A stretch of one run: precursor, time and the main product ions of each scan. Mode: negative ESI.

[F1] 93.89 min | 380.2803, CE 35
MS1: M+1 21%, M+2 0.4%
strong (>30%): 336.336 337.315
medium (5-30%): 318.380

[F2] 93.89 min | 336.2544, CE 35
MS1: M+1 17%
strong (>30%): 291.922 318.297 319.320
medium (5-30%): 170.044 180.047 184.148 229.968 235.201 262.272 267.715 275.222 293.151
weak (<5%): 317.357

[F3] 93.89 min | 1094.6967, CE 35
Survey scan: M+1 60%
strong (>30%): 1076.620 1077.634
medium (5-30%): 339.270 452.350 682.574 683.643 906.512 924.533
weak (<5%): 453.377 494.273 512.418 907.575 1058.655

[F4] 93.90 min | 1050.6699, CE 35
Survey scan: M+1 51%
strong (>30%): 1032.642
medium (5-30%): 452.460 708.603 1014.785 1031.848
weak (<5%): 339.279 776.647 794.502 1014.169

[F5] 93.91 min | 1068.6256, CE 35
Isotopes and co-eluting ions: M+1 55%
strong (>30%): 1004.635 1005.634 1050.559
medium (5-30%): 986.652 987.663 1051.695 1053.573
weak (<5%): 692.590 1032.555 1054.531

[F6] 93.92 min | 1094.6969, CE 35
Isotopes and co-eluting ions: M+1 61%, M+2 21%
strong (>30%): 1076.631 1077.633
medium (5-30%): 339.286 452.357 453.467 494.303 512.446 682.501 683.605 906.521 924.534
weak (<5%): 780.579 907.526 1058.666

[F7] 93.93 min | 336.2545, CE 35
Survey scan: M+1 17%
strong (>30%): 292.351 318.250
medium (5-30%): 300.272 319.125
weak (<5%): 293.321

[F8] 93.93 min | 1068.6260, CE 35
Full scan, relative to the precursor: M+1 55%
strong (>30%): 1004.652 1005.638 1050.625
medium (5-30%): 986.650 987.609 1051.599
weak (<5%): 692.660 1032.570 1033.652 1053.613 1054.539

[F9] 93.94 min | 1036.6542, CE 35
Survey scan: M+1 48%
strong (>30%): 1018.677
medium (5-30%): 678.609 694.458 794.493 1000.676 1018.070
weak (<5%): 339.184 452.394 792.469 810.517 812.419

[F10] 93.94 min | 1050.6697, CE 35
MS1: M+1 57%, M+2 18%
strong (>30%): 1032.683 1033.619
medium (5-30%): 339.258 452.396 708.614 709.568 1014.720 1015.735

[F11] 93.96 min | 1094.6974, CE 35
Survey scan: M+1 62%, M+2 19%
strong (>30%): 1076.639 1077.635
medium (5-30%): 339.297 452.414 453.410 682.546 683.565 906.528 924.564
weak (<5%): 512.438 780.476 907.563

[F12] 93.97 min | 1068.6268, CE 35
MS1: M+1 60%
strong (>30%): 1004.628 1050.555
medium (5-30%): 986.740
weak (<5%): 692.606 1032.554 1053.490

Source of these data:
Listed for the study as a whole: food metagenome, blank sample
Instrument: LTQ-FT (Thermo Fisher Scientific)
Sample: food: Natto; organism: food metagenome
Dataset: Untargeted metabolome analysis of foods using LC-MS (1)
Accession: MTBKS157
